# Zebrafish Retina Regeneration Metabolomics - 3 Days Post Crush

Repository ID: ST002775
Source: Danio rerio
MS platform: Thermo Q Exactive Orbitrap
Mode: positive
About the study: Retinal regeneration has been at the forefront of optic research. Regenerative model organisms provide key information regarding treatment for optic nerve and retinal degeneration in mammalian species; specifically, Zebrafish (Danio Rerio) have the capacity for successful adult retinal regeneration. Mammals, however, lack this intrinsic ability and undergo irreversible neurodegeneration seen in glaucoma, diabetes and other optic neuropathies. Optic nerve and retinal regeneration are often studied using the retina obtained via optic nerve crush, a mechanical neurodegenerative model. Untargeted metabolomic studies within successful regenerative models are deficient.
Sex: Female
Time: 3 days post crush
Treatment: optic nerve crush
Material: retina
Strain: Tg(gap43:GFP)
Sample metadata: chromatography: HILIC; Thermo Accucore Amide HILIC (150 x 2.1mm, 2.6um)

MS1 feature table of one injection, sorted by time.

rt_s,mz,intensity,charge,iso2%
208,113.108,4.6e5,-,-
208,121.059,4.1e5,-,-
208,288.081,3.4e5,-,-
208,834.600,3.2e5,1,-
208,311.153,2.8e5,-,-
208,236.164,1.9e5,-,-
208,185.154,1.6e5,-,-
209,99.043,3.2e5,-,-
210,228.122,2.4e6,1,-
210,86.072,1.9e6,-,-
210,114.070,1.7e6,1,26
210,138.103,1.2e6,-,-
210,85.085,5.3e5,-,-
210,152.022,5.0e5,-,-
210,291.045,4.9e5,-,-
210,83.061,3.7e5,-,-
210,192.159,1.9e5,-,-
210,206.147,1.6e5,-,-
210,81.070,1.5e5,-,-
211,114.079,1.4e6,-,-
211,233.124,1.4e6,-,-
211,289.047,1.2e6,-,-
211,114.072,1.0e6,1,89
211,144.138,7.9e5,-,-
211,98.072,5.4e5,-,-
211,297.082,3.3e5,-,-
211,137.107,2.0e5,-,-
211,188.164,1.4e5,-,-
212,312.217,3.0e5,-,-
212,300.217,2.6e5,-,-
212,212.143,1.4e5,-,-
213,281.161,1.0e6,-,-
213,104.071,8.9e5,-,-
213,151.072,4.7e5,-,-
213,526.293,4.6e5,-,-
213,252.116,4.5e5,-,-
213,760.585,4.3e5,-,-
213,128.082,4.3e5,-,-
213,163.133,3.9e5,-,-
213,151.071,1.8e5,-,-
213,175.123,1.7e5,-,-
213,88.087,1.6e5,-,-
214,304.140,9.3e5,1,-
214,333.167,5.6e5,-,-
214,119.049,5.5e5,-,-
214,153.080,3.8e5,-,-
214,136.052,3.6e5,-,-
214,265.121,3.6e5,-,-
214,332.871,3.2e5,3,-
214,91.055,2.9e5,-,-
214,151.080,2.7e5,-,-
214,281.085,2.4e5,-,-
214,216.049,2.3e5,-,-
214,169.099,1.9e5,-,-
214,132.987,1.9e5,-,-
214,217.014,1.7e5,-,-
215,164.093,7.7e5,-,-
215,210.062,5.6e5,-,-
215,118.086,4.9e5,-,-
215,236.113,3.9e5,-,-
215,101.060,3.7e5,-,-
215,498.803,3.3e5,2,-
215,127.062,2.8e5,-,-
215,295.112,2.2e5,-,-
215,186.076,2.1e5,-,-
215,110.072,2.1e5,-,-
215,180.088,1.6e5,-,-
215,125.096,1.4e5,-,-
216,100.076,1.2e6,-,-
216,259.104,8.9e5,1,-
216,204.087,7.4e5,-,-
216,258.095,7.3e5,-,-
216,194.067,5.5e5,-,-
216,343.295,5.2e5,-,-
216,298.114,4.6e5,1,-
216,234.060,3.4e5,-,-
216,734.569,3.1e5,1,-
216,81.018,2.7e5,-,-
216,208.181,2.6e5,-,-
216,232.044,2.6e5,-,-
216,184.083,2.3e5,-,-
216,249.123,1.9e5,-,-
216,288.217,1.8e5,-,-
216,138.055,1.4e5,-,-
217,219.113,1.2e6,-,-
217,121.065,1.2e6,-,-
217,212.078,1.0e6,-,-
217,128.107,4.8e5,-,-
217,99.092,4.1e5,-,-
217,197.114,3.3e5,-,-
217,138.091,3.2e5,-,-
217,134.071,3.2e5,-,-
217,148.087,2.6e5,-,-
217,295.113,2.5e5,-,-
217,123.964,1.7e5,-,-
218,125.107,2.6e6,1,-
218,182.067,8.3e5,-,-
218,175.087,3.1e5,-,-
218,194.129,2.8e5,-,-
218,191.093,1.9e5,-,-
218,170.092,1.8e5,-,-
218,182.118,1.7e5,-,-
219,167.093,2.8e6,1,-
219,180.052,1.7e6,1,-
219,134.081,1.0e6,-,-
219,154.072,9.5e5,-,-
219,115.050,7.6e5,-,-
219,233.149,5.9e5,-,-
219,286.201,5.8e5,-,-
219,202.180,4.5e5,-,-
219,361.175,3.9e5,-,-
219,202.033,3.3e5,-,-
219,221.092,3.1e5,-,-
219,207.113,3.0e5,-,-
219,187.108,2.7e5,-,-
219,346.222,2.3e5,-,-
219,344.058,1.7e5,-,-
219,320.045,1.5e5,-,-
219,180.589,1.4e5,-,-
220,217.068,2.4e6,-,-
220,310.130,5.5e5,-,-
220,321.042,5.4e5,-,-
220,152.082,3.9e5,-,-
220,211.096,2.6e5,-,-
220,337.141,1.7e5,-,-
220,212.113,1.6e5,-,-
220,322.077,1.5e5,-,-
220,358.270,1.5e5,-,-
220,212.059,1.4e5,-,-
222,159.028,2.2e6,-,-
222,268.104,1.4e6,-,-
222,180.102,9.8e5,1,-
222,198.098,9.4e5,-,-
222,211.119,7.5e5,-,-
222,128.046,7.4e5,-,-
222,315.085,6.3e5,1,-
222,287.150,6.1e5,-,-
222,137.095,5.5e5,-,-
222,152.057,3.1e5,-,-
222,138.037,2.8e5,-,-
222,198.112,2.7e5,-,-
223,360.171,2.0e6,-,-
223,127.073,1.9e6,-,-
223,247.042,5.9e5,-,-
223,313.154,4.6e5,-,-
223,880.512,3.7e5,-,-
223,338.341,2.6e5,-,-
223,274.201,1.9e5,-,-
223,274.176,1.8e5,-,-
223,309.134,1.5e5,-,-
223,113.060,1.4e5,-,-
224,279.170,2.5e6,1,-
224,86.097,2.2e6,1,-
224,140.082,8.2e5,-,-
224,296.119,7.7e5,-,-
224,526.292,6.5e5,-,-
224,178.119,5.4e5,-,-
224,276.126,3.8e5,-,-
224,352.165,3.3e5,-,-
224,202.144,3.1e5,-,-
224,120.081,3.0e5,-,-
224,156.113,2.9e5,-,-
224,163.086,2.3e5,-,-
224,194.118,1.9e5,-,-
224,218.072,1.9e5,-,-
224,73.780,1.7e5,-,-
224,372.220,1.7e5,-,-
224,131.107,1.5e5,-,-
225,258.170,1.1e6,1,-
225,242.113,5.2e5,-,-
225,150.122,3.8e5,-,-
225,189.102,3.6e5,-,-
225,210.098,3.0e5,-,-
225,155.118,2.1e5,-,-
225,301.152,2.0e5,-,-
226,126.066,3.2e6,1,-
226,208.164,2.6e6,1,-
226,278.185,6.9e5,2,-
226,118.121,5.5e5,-,-
226,113.071,5.0e5,-,-
226,228.149,3.5e5,-,-
226,216.171,3.1e5,-,-
226,325.187,2.5e5,-,-
226,150.077,2.2e5,-,-
226,220.108,2.2e5,-,-
226,158.118,2.1e5,-,-
226,118.126,1.8e5,-,-
226,290.232,1.5e5,-,-
227,175.108,1.2e6,-,-
227,311.117,5.5e5,1,-
227,330.094,3.4e5,-,-
227,162.998,2.6e5,-,-
227,172.169,2.5e5,-,-
227,162.058,2.1e5,-,-
227,453.180,2.1e5,-,-
227,198.106,2.0e5,-,-
227,189.073,1.8e5,-,-
228,177.102,2.6e6,1,-
228,188.139,1.6e6,1,-
228,206.175,1.1e6,1,-
